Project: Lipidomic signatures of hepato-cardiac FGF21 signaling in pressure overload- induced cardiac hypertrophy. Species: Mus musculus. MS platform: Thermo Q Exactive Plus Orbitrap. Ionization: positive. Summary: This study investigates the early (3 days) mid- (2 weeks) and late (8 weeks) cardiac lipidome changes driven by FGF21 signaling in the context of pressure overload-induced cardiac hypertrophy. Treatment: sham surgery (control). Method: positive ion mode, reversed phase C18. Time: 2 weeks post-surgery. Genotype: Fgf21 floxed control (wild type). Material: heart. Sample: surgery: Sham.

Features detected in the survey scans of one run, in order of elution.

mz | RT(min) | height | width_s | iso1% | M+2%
227.1274 | 0.58 | 1.2e5 | 11 | - | -
165.0909 | 0.58 | 1.1e5 | 7 | - | -
155.1064 | 0.58 | 9.3e4 | 10 | - | -
376.2678 | 0.62 | 1.3e6 | 10 | - | -
288.2162 | 0.62 | 1.3e6 | 8 | - | -
284.0459 | 0.62 | 1.3e6 | 8 | 24 | 29
358.2580 | 0.62 | 7.7e5 | 10 | - | -
174.1598 | 0.62 | 7.4e5 | 6 | - | -
188.0765 | 0.62 | 6.5e5 | 8 | - | -
286.2370 | 0.62 | 5.1e5 | 12 | - | -
303.0768 | 0.62 | 5.0e5 | 8 | - | -
241.9991 | 0.62 | 4.8e5 | 8 | - | -
577.3709 | 0.62 | 3.4e5 | 8 | - | -
180.1380 | 0.62 | 3.1e5 | 10 | - | -
226.1797 | 0.62 | 3.0e5 | 10 | - | -
223.9886 | 0.62 | 2.9e5 | 8 | - | -
332.2424 | 0.62 | 2.8e5 | 10 | - | -
156.1493 | 0.62 | 2.7e5 | 12 | - | -
222.1485 | 0.62 | 2.3e5 | 10 | - | -
261.0300 | 0.62 | 2.3e5 | 8 | - | -
302.2318 | 0.62 | 2.2e5 | 10 | - | -
267.0126 | 0.62 | 1.9e5 | 8 | - | -
356.2424 | 0.62 | 1.7e5 | 11 | - | -
230.1233 | 0.62 | 1.7e5 | 8 | - | -
159.0864 | 0.62 | 1.7e5 | 10 | - | -
200.1129 | 0.62 | 1.7e5 | 8 | - | -
244.1902 | 0.62 | 1.6e5 | 8 | - | -
157.1333 | 0.62 | 1.6e5 | 13 | - | -
202.1285 | 0.62 | 1.6e5 | 8 | - | -
195.1377 | 0.62 | 1.5e5 | 15 | - | -
372.2736 | 0.62 | 1.4e5 | 14 | - | -
370.2581 | 0.62 | 1.3e5 | 12 | - | -
211.1326 | 0.62 | 1.2e5 | 11 | - | -
318.2268 | 0.62 | 1.1e5 | 13 | - | -
346.2581 | 0.62 | 9.9e4 | 23 | - | -
228.1954 | 0.65 | 1.2e6 | 6 | - | -
442.3360 | 0.65 | 9.5e5 | 10 | - | -
340.2476 | 0.65 | 9.2e5 | 8 | - | -
384.2738 | 0.65 | 8.8e5 | 6 | - | -
540.3622 | 0.65 | 4.9e5 | 10 | - | -
166.1225 | 0.65 | 1.4e5 | 11 | - | -
355.9793 | 0.65 | 9.3e4 | 12 | - | -
253.1793 | 0.65 | 8.3e4 | 12 | - | -
389.2537 | 0.68 | 1.3e6 | 10 | - | -
360.2738 | 0.68 | 6.2e5 | 8 | - | -
717.9580 | 0.68 | 5.7e5 | 8 | 84 | -
478.9742 | 0.68 | 3.6e5 | 6 | - | -
329.0047 | 0.68 | 2.2e5 | 10 | - | -
237.1845 | 0.68 | 1.1e5 | 6 | - | -
362.3045 | 0.68 | 1.0e5 | 19 | - | -
314.2681 | 0.68 | 7.6e4 | 33 | - | -
354.2632 | 0.68 | 7.4e4 | 8 | - | -
386.2895 | 0.72 | 1.3e6 | 8 | - | -
495.3423 | 0.72 | 7.6e5 | 10 | - | -
362.2683 | 0.72 | 4.8e5 | 8 | - | -
442.3521 | 0.72 | 2.8e5 | 6 | - | -
616.4628 | 0.72 | 2.4e5 | 8 | - | -
330.2632 | 0.72 | 2.4e5 | 14 | - | -
314.1955 | 0.72 | 2.2e5 | 10 | - | -
386.2532 | 0.72 | 2.2e5 | 16 | - | -
167.1178 | 0.72 | 1.3e5 | 45 | - | -
374.2893 | 0.72 | 8.8e4 | 12 | - | -
483.6461 | 0.75 | 2.1e6 | 6 | 80 | -
356.2789 | 0.75 | 3.8e5 | 8 | - | -
476.3045 | 0.75 | 3.2e5 | 8 | - | -
209.1533 | 0.75 | 3.1e5 | 10 | - | -
328.2993 | 0.75 | 3.1e5 | 6 | - | -
634.4213 | 0.75 | 1.8e5 | 6 | 114 | -
476.0673 | 0.75 | 1.8e5 | 6 | - | -
476.3188 | 0.75 | 1.7e5 | 14 | - | -
424.9557 | 0.75 | 9.1e4 | 8 | - | -
269.2105 | 0.75 | 7.3e4 | 43 | - | -
438.3208 | 0.79 | 1.7e6 | 8 | - | -
348.3253 | 0.79 | 9.1e5 | 10 | 24 | -
288.2890 | 0.79 | 4.0e5 | 8 | - | -
316.2839 | 0.79 | 1.5e5 | 22 | - | -
454.3882 | 0.82 | 3.6e5 | 8 | - | -
400.2686 | 0.82 | 2.9e5 | 8 | - | -
360.3101 | 0.82 | 1.5e5 | 10 | - | -
295.2262 | 0.82 | 1.3e5 | 12 | - | -
297.2418 | 0.82 | 1.1e5 | 42 | - | -
567.3636 | 0.85 | 2.2e6 | 6 | - | -
408.3463 | 0.85 | 1.1e6 | 8 | - | -
163.0751 | 0.85 | 9.0e5 | 8 | - | -
388.2115 | 0.85 | 8.2e5 | 8 | - | -
358.2944 | 0.85 | 8.0e5 | 8 | - | -
420.3101 | 0.85 | 8.0e5 | 8 | 26 | -
321.2417 | 0.85 | 7.1e5 | 8 | - | -
230.2474 | 0.85 | 5.0e5 | 8 | - | -
366.2996 | 0.85 | 2.5e5 | 8 | - | -
382.2946 | 0.85 | 2.0e5 | 10 | - | -
294.2422 | 0.85 | 1.7e5 | 8 | - | -
319.2261 | 0.85 | 1.5e5 | 8 | - | -
272.2577 | 0.85 | 1.1e5 | 16 | - | -
380.3149 | 0.85 | 8.9e4 | 8 | - | -
578.0384 | 0.89 | 1.1e6 | 8 | 103 | -
518.3235 | 0.89 | 7.1e5 | 6 | - | -
456.3336 | 0.89 | 2.9e5 | 10 | - | -
433.7810 | 0.89 | 2.6e5 | 12 | - | -
402.3202 | 0.89 | 1.6e5 | 12 | - | -
704.5146 | 0.89 | 1.4e5 | 14 | - | -
748.5403 | 0.89 | 1.2e5 | 8 | - | -
374.3404 | 0.92 | 1.1e6 | 6 | - | -
280.2628 | 0.92 | 6.6e5 | 8 | - | -
296.2576 | 0.92 | 5.9e5 | 8 | - | -
384.3099 | 0.92 | 5.3e5 | 10 | 19 | -
390.3206 | 0.92 | 3.7e5 | 16 | - | -
343.3308 | 0.92 | 3.7e5 | 8 | - | -
572.4356 | 0.92 | 3.1e5 | 8 | - | -
436.3050 | 0.92 | 3.0e5 | 16 | 23 | -
327.2523 | 0.92 | 1.8e5 | 10 | - | -
660.4883 | 0.92 | 1.8e5 | 12 | - | -
404.3361 | 0.92 | 1.2e5 | 16 | - | -
318.3147 | 0.92 | 1.0e5 | 23 | - | -
420.2954 | 0.92 | 8.6e4 | 64 | - | -
399.2496 | 0.96 | 2.3e6 | 6 | - | -
486.3545 | 0.96 | 1.6e6 | 6 | - | -
510.2821 | 0.96 | 1.2e6 | 8 | 24 | -
205.0855 | 0.96 | 9.0e5 | 6 | - | -
500.3702 | 0.96 | 8.1e5 | 10 | - | -
484.3835 | 0.96 | 4.5e5 | 8 | - | -
324.2162 | 0.96 | 3.5e5 | 10 | - | -
364.3200 | 0.96 | 3.5e5 | 6 | - | -
528.4095 | 0.96 | 3.4e5 | 8 | - | -
376.3562 | 0.96 | 2.8e5 | 14 | - | -
410.3255 | 0.96 | 1.6e5 | 14 | - | -
850.5411 | 0.99 | 2.1e6 | 6 | - | -
418.3517 | 0.99 | 2.0e6 | 8 | 26 | -
355.2832 | 0.99 | 1.3e6 | 8 | 20 | -
425.7735 | 0.99 | 9.2e5 | 6 | - | -
314.3044 | 0.99 | 8.1e5 | 6 | - | -
432.3671 | 0.99 | 6.7e5 | 12 | 22 | -
395.2761 | 0.99 | 6.5e5 | 10 | 23 | -
396.3312 | 0.99 | 6.4e5 | 8 | - | -
417.3319 | 0.99 | 5.4e5 | 6 | - | -
440.3570 | 0.99 | 4.1e5 | 12 | - | -
444.3309 | 0.99 | 3.8e5 | 6 | - | -
184.0730 | 0.99 | 3.2e5 | 10 | - | -
400.3045 | 0.99 | 2.6e5 | 12 | - | -
242.2835 | 0.99 | 2.6e5 | 10 | - | -
431.3468 | 0.99 | 2.5e5 | 8 | - | -
357.2989 | 0.99 | 2.3e5 | 6 | - | -
474.4146 | 0.99 | 2.1e5 | 10 | - | -
428.3359 | 0.99 | 2.1e5 | 10 | - | -
195.1223 | 0.99 | 1.9e5 | 8 | - | -
542.4255 | 0.99 | 1.5e5 | 14 | - | -
460.3986 | 0.99 | 1.5e5 | 8 | - | -
570.3545 | 1.03 | 1.7e6 | 6 | - | -
722.5038 | 1.03 | 1.4e6 | 8 | - | -
352.3048 | 1.03 | 3.7e5 | 6 | - | -
380.3360 | 1.03 | 2.5e5 | 8 | - | -
482.4195 | 1.03 | 1.3e5 | 12 | - | -
242.2587 | 1.03 | 8.8e4 | 279 | - | -
422.3832 | 1.03 | 8.0e4 | 25 | - | -
542.3210 | 1.06 | 1.8e6 | 12 | 24 | -
678.4777 | 1.06 | 1.7e6 | 6 | - | -
478.2918 | 1.06 | 1.4e6 | 6 | - | -
340.3198 | 1.06 | 9.8e5 | 6 | - | -
672.4310 | 1.06 | 3.2e5 | 10 | 144 | -
528.3069 | 1.06 | 3.0e5 | 6 | - | -
504.8258 | 1.06 | 2.7e5 | 8 | - | -
448.2893 | 1.06 | 2.2e5 | 10 | - | -
291.2522 | 1.06 | 1.9e5 | 6 | - | -
336.3094 | 1.06 | 1.2e5 | 14 | - | -
339.2881 | 1.06 | 1.1e5 | 16 | - | -
482.3231 | 1.09 | 9.8e5 | 6 | - | -
303.2310 | 1.09 | 5.5e5 | 10 | - | -
258.2785 | 1.09 | 4.0e5 | 10 | - | -
298.2732 | 1.09 | 3.0e5 | 6 | - | -
504.5749 | 1.09 | 1.7e5 | 10 | 84 | -
384.3462 | 1.09 | 1.3e5 | 6 | - | -
287.2362 | 1.09 | 1.2e5 | 8 | - | -
530.4044 | 1.13 | 7.5e5 | 8 | - | -
430.3512 | 1.13 | 2.4e5 | 8 | - | -
618.4206 | 1.13 | 2.3e5 | 6 | - | -
350.3047 | 1.13 | 2.2e5 | 9 | - | -
195.1224 | 1.13 | 1.8e5 | 12 | - | -
737.5664 | 1.13 | 1.0e5 | 8 | - | -
692.4577 | 1.16 | 1.2e6 | 7 | 38 | -
486.3787 | 1.16 | 1.1e6 | 7 | - | -
412.3416 | 1.16 | 1.0e6 | 10 | 21 | -
326.3776 | 1.16 | 5.9e5 | 4 | - | -
305.2468 | 1.16 | 5.7e5 | 9 | 19 | -
574.3945 | 1.16 | 4.9e5 | 6 | - | -
531.3201 | 1.16 | 2.7e5 | 9 | - | -
392.3517 | 1.16 | 2.6e5 | 9 | - | -
636.3870 | 1.16 | 2.6e5 | 6 | - | -
508.3392 | 1.16 | 2.5e5 | 9 | - | -
500.3935 | 1.16 | 2.5e5 | 4 | - | -
496.4193 | 1.16 | 1.1e5 | 9 | - | -
648.4318 | 1.19 | 2.2e6 | 6 | 34 | -
450.3573 | 1.19 | 2.0e6 | 6 | 30 | -
414.3210 | 1.19 | 1.7e6 | 6 | - | -
300.2892 | 1.19 | 1.3e6 | 6 | - | -
282.2786 | 1.19 | 7.0e5 | 6 | - | -
688.5202 | 1.19 | 4.1e5 | 6 | - | -
397.2946 | 1.19 | 3.4e5 | 6 | - | -
484.3990 | 1.19 | 3.2e5 | 6 | - | -
456.3680 | 1.19 | 2.9e5 | 6 | - | -
375.3211 | 1.19 | 2.4e5 | 4 | - | -
632.4359 | 1.19 | 1.7e5 | 8 | - | -
384.3941 | 1.19 | 1.2e5 | 20 | - | -
484.3787 | 1.20 | 2.2e6 | 6 | - | -
370.2946 | 1.20 | 1.4e6 | 6 | - | -
567.3637 | 1.20 | 8.8e5 | 6 | 68 | -
530.3680 | 1.20 | 5.4e5 | 6 | - | -
644.4938 | 1.20 | 3.8e5 | 6 | - | -
588.4096 | 1.20 | 1.9e5 | 7 | - | -
596.3551 | 1.20 | 1.7e5 | 5 | - | -
560.4151 | 1.20 | 1.4e5 | 6 | - | -
227.1274 | 1.20 | 1.2e5 | 8 | - | -
572.3703 | 1.20 | 1.1e5 | 12 | - | -
560.3782 | 1.23 | 2.3e6 | 7 | 29 | -
425.3445 | 1.23 | 2.0e6 | 6 | - | -
543.3418 | 1.23 | 1.3e6 | 8 | - | -
284.3304 | 1.23 | 6.2e5 | 7 | - | -
600.4668 | 1.23 | 5.5e5 | 6 | - | -
486.3428 | 1.23 | 3.0e5 | 10 | - | -
740.4702 | 1.23 | 1.8e5 | 7 | - | -
746.5614 | 1.23 | 1.5e5 | 9 | - | -
514.3742 | 1.23 | 8.4e4 | 14 | - | -
544.3618 | 1.27 | 2.1e6 | 8 | - | -
580.3597 | 1.27 | 1.5e6 | 8 | 26 | -
554.3917 | 1.27 | 1.4e6 | 6 | - | -
534.2941 | 1.27 | 1.1e6 | 8 | - | -
556.4409 | 1.27 | 6.7e5 | 8 | - | -
184.0730 | 1.27 | 5.8e5 | 8 | - | -
564.3133 | 1.27 | 5.7e5 | 8 | 39 | -
478.3278 | 1.27 | 4.4e5 | 9 | - | -
580.2909 | 1.27 | 3.6e5 | 8 | - | -
184.0708 | 1.27 | 2.6e5 | 6 | - | -
702.5345 | 1.27 | 2.3e5 | 6 | - | -
442.3154 | 1.27 | 2.1e5 | 9 | - | -
599.2608 | 1.27 | 1.9e5 | 9 | - | -
586.2957 | 1.27 | 1.7e5 | 8 | - | -
516.3320 | 1.27 | 1.4e5 | 10 | - | -
516.3884 | 1.27 | 1.3e5 | 9 | - | -
516.3518 | 1.30 | 1.3e6 | 8 | 29 | -
512.4147 | 1.30 | 7.8e5 | 8 | - | -
302.3045 | 1.30 | 3.0e5 | 8 | - | -
594.3757 | 1.30 | 2.8e5 | 9 | - | -
544.3832 | 1.30 | 2.8e5 | 8 | - | -
658.5091 | 1.30 | 2.0e5 | 10 | - | -
606.3759 | 1.30 | 1.6e5 | 10 | - | -
170.0963 | 1.30 | 8.6e4 | 272 | - | -
544.3366 | 1.33 | 9.0e5 | 7 | - | -
372.3464 | 1.33 | 7.7e5 | 11 | - | -
468.3886 | 1.33 | 7.4e5 | 7 | - | -
472.3262 | 1.33 | 6.4e5 | 7 | - | -
652.4176 | 1.33 | 4.5e5 | 7 | - | -
273.2280 | 1.33 | 2.7e5 | 62 | 23 | -
500.3569 | 1.33 | 2.5e5 | 5 | - | -
614.4828 | 1.33 | 2.5e5 | 7 | - | -
398.2900 | 1.33 | 2.0e5 | 7 | - | -
766.8237 | 1.33 | 1.4e5 | 8 | 109 | -
622.3708 | 1.33 | 1.4e5 | 9 | - | -
575.6203 | 1.33 | 1.2e5 | 9 | - | -
167.0129 | 1.33 | 1.1e5 | 122 | - | -
706.1043 | 1.33 | 9.9e4 | 6 | - | -
342.3360 | 1.36 | 1.7e6 | 8 | - | -
608.3920 | 1.36 | 9.6e5 | 6 | 30 | -
424.3635 | 1.36 | 5.3e5 | 8 | 22 | -
570.4572 | 1.36 | 2.9e5 | 8 | 30 | -
270.3149 | 1.36 | 2.6e5 | 8 | - | -
399.3943 | 1.36 | 2.1e5 | 6 | - | -
452.3936 | 1.36 | 2.0e5 | 8 | - | -
575.8717 | 1.36 | 1.3e5 | 6 | - | -
446.3829 | 1.36 | 1.3e5 | 6 | - | -
466.4099 | 1.36 | 7.3e4 | 15 | - | -
540.3657 | 1.38 | 6.2e5 | 6 | - | -
336.3254 | 1.38 | 3.6e5 | 8 | - | -
646.4076 | 1.38 | 2.2e5 | 7 | - | -
622.4075 | 1.38 | 1.5e5 | 8 | 37 | -
355.2883 | 1.38 | 9.7e4 | 87 | - | -
564.3294 | 1.38 | 8.9e4 | 8 | - | -
480.3083 | 1.40 | 1.0e6 | 7 | 24 | -
470.3837 | 1.40 | 7.5e5 | 7 | 27 | -
352.3207 | 1.40 | 6.9e5 | 5 | 21 | -
439.4251 | 1.40 | 3.1e5 | 7 | 25 | -
526.4311 | 1.40 | 2.7e5 | 8 | 30 | -
380.3366 | 1.40 | 2.6e5 | 5 | - | -
397.3785 | 1.40 | 1.8e5 | 6 | - | -
408.3677 | 1.40 | 1.8e5 | 7 | - | -
410.3738 | 1.40 | 1.6e5 | 5 | - | -
658.4075 | 1.40 | 1.6e5 | 5 | - | -
428.2993 | 1.40 | 1.1e5 | 7 | - | -
453.4410 | 1.40 | 1.0e5 | 5 | - | -
637.3054 | 1.44 | 1.9e6 | 5 | 33 | -
738.4257 | 1.44 | 1.6e6 | 5 | 43 | 10
696.3787 | 1.44 | 1.3e6 | 5 | 38 | -
480.3445 | 1.44 | 1.1e6 | 5 | 23 | -
564.3661 | 1.44 | 7.7e5 | 6 | 27 | 26
548.3707 | 1.44 | 5.2e5 | 10 | 33 | -
681.3427 | 1.44 | 4.6e5 | 4 | - | -
695.3582 | 1.44 | 3.9e5 | 4 | - | -
710.3943 | 1.44 | 3.5e5 | 4 | 43 | -
554.4261 | 1.44 | 1.9e5 | 4 | - | -
752.4048 | 1.44 | 1.4e5 | 4 | - | -
289.2732 | 1.44 | 1.1e5 | 8 | - | -
659.2870 | 1.44 | 1.0e5 | 4 | - | -
668.3474 | 1.44 | 9.6e4 | 4 | - | -
790.5307 | 1.44 | 7.4e4 | 4 | - | -
452.3730 | 1.45 | 2.1e6 | 6 | 33 | 4
482.4048 | 1.45 | 2.6e5 | 7 | 32 | -
336.3102 | 1.45 | 8.8e4 | 6 | - | -
364.3410 | 1.45 | 8.2e4 | 24 | - | -
306.1906 | 1.45 | 7.6e4 | 66 | - | -
510.3994 | 1.46 | 4.0e5 | 4 | 30 | -
538.4313 | 1.46 | 7.9e4 | 3 | - | -
520.3399 | 1.47 | 7.3e5 | 5 | 28 | 26
348.3257 | 1.47 | 9.4e4 | 6 | - | -
482.3605 | 1.49 | 1.5e6 | 5 | 26 | -
412.3785 | 1.49 | 8.6e5 | 4 | 26 | -
438.3787 | 1.49 | 2.3e5 | 27 | 21 | -
494.4054 | 1.49 | 2.3e5 | 4 | - | -
532.3376 | 1.49 | 1.8e5 | 5 | - | -
746.5049 | 1.49 | 1.1e5 | 6 | 44 | -
506.3608 | 1.49 | 9.9e4 | 5 | - | -
275.2577 | 1.49 | 7.9e4 | 4 | - | -
414.3577 | 1.51 | 1.7e6 | 8 | 26 | 3
438.2980 | 1.51 | 1.5e6 | 5 | 22 | -
466.3740 | 1.51 | 4.2e5 | 4 | 24 | -
486.3944 | 1.51 | 1.6e5 | 5 | - | -
420.3318 | 1.51 | 9.8e4 | 4 | - | -
660.4239 | 1.52 | 1.2e5 | 5 | - | -
460.2797 | 1.52 | 9.4e4 | 4 | - | -
422.3479 | 1.53 | 3.3e5 | 4 | 23 | -
450.3792 | 1.53 | 2.7e5 | 4 | - | -
286.3101 | 1.53 | 1.9e5 | 15 | 20 | -
356.3523 | 1.53 | 1.9e5 | 5 | 21 | -
702.4796 | 1.53 | 1.6e5 | 6 | 38 | -
422.3841 | 1.53 | 7.4e4 | 26 | - | -
708.9540 | 1.55 | 4.0e5 | 6 | 82 | -
476.3144 | 1.55 | 3.5e5 | 4 | 28 | 33
394.3527 | 1.55 | 1.2e5 | 15 | - | -
504.3444 | 1.55 | 8.9e4 | 8 | - | -
455.3457 | 1.55 | 7.6e4 | 3 | - | -
508.3768 | 1.56 | 2.0e5 | 6 | 25 | -
468.3090 | 1.56 | 1.3e5 | 5 | - | -
536.3716 | 1.56 | 9.0e4 | 7 | - | -
239.2246 | 1.58 | 8.2e4 | 30 | - | -
848.6315 | 1.58 | 7.7e4 | 4 | - | -
464.3139 | 1.59 | 6.0e5 | 6 | 26 | -
440.3735 | 1.59 | 2.7e5 | 9 | 26 | -
650.4397 | 1.61 | 2.6e5 | 7 | 36 | -
658.4531 | 1.61 | 2.1e5 | 5 | 34 | -
455.3345 | 1.61 | 1.6e5 | 5 | - | -
804.6048 | 1.61 | 1.3e5 | 5 | - | -
478.4105 | 1.61 | 8.7e4 | 5 | - | -
354.3364 | 1.61 | 8.6e4 | 9 | - | -
664.4192 | 1.63 | 1.6e5 | 4 | - | -
686.4394 | 1.63 | 8.7e4 | 5 | - | -
372.3834 | 1.64 | 2.4e5 | 4 | 22 | -
760.5785 | 1.64 | 1.9e5 | 4 | 41 | -
710.4431 | 1.65 | 1.8e5 | 6 | 144 | -
432.2875 | 1.65 | 1.7e5 | 5 | 23 | 27
533.3343 | 1.65 | 1.1e5 | 6 | 33 | -
533.0837 | 1.65 | 9.9e4 | 5 | 71 | -
473.2648 | 1.66 | 8.9e4 | 25 | - | -
716.5522 | 1.68 | 2.8e5 | 4 | 40 | -
614.4268 | 1.68 | 2.1e5 | 5 | 33 | -
300.2894 | 1.71 | 4.2e5 | 4 | 19 | -
672.5261 | 1.71 | 4.0e5 | 4 | 33 | -
195.1228 | 1.71 | 1.7e5 | 6 | - | -
211.1935 | 1.71 | 1.4e5 | 26 | - | -
704.4501 | 1.71 | 1.0e5 | 5 | 38 | -
382.3676 | 1.72 | 1.1e5 | 5 | - | -
624.3873 | 1.72 | 9.0e4 | 6 | - | -
358.3675 | 1.72 | 8.2e4 | 17 | - | -
312.3617 | 1.74 | 2.7e5 | 6 | 19 | -
698.4386 | 1.74 | 1.1e5 | 6 | 46 | -
628.4987 | 1.75 | 4.8e5 | 5 | 38 | -
184.0719 | 1.75 | 1.2e5 | 6 | - | -
608.3912 | 1.76 | 8.3e5 | 8 | 30 | 8
614.3268 | 1.76 | 8.3e4 | 7 | - | -
582.4228 | 1.77 | 2.1e6 | 5 | 25 | -
1069.7150 | 1.77 | 1.1e6 | 4 | 62 | 21
562.3256 | 1.77 | 1.0e6 | 7 | 28 | 11
388.3927 | 1.77 | 1.0e6 | 7 | 30 | -
1058.7175 | 1.77 | 4.5e5 | 4 | 163 | -
627.4692 | 1.77 | 3.8e5 | 4 | - | -
543.3430 | 1.77 | 3.8e5 | 5 | 53 | -
608.3221 | 1.77 | 3.1e5 | 7 | 33 | -
506.3594 | 1.77 | 3.0e5 | 5 | 40 | -
184.0729 | 1.77 | 3.0e5 | 4 | - | -
627.2924 | 1.77 | 2.4e5 | 7 | 30 | -
592.3442 | 1.77 | 2.2e5 | 7 | 52 | -
657.4795 | 1.77 | 2.1e5 | 4 | - | -
552.8292 | 1.77 | 2.0e5 | 5 | 66 | -
535.3536 | 1.77 | 1.9e5 | 5 | 85 | -
568.4076 | 1.77 | 1.7e5 | 5 | - | -
552.3296 | 1.77 | 1.4e5 | 4 | - | -
808.0336 | 1.77 | 1.3e5 | 4 | 80 | -
570.3993 | 1.77 | 1.3e5 | 5 | 37 | -
797.5373 | 1.77 | 1.3e5 | 3 | - | -
617.2637 | 1.77 | 1.1e5 | 7 | - | -
524.7645 | 1.77 | 7.4e4 | 5 | - | -
584.4713 | 1.80 | 4.9e5 | 5 | 29 | -
326.3044 | 1.80 | 2.7e5 | 5 | - | -
622.4067 | 1.80 | 2.5e5 | 8 | 28 | -
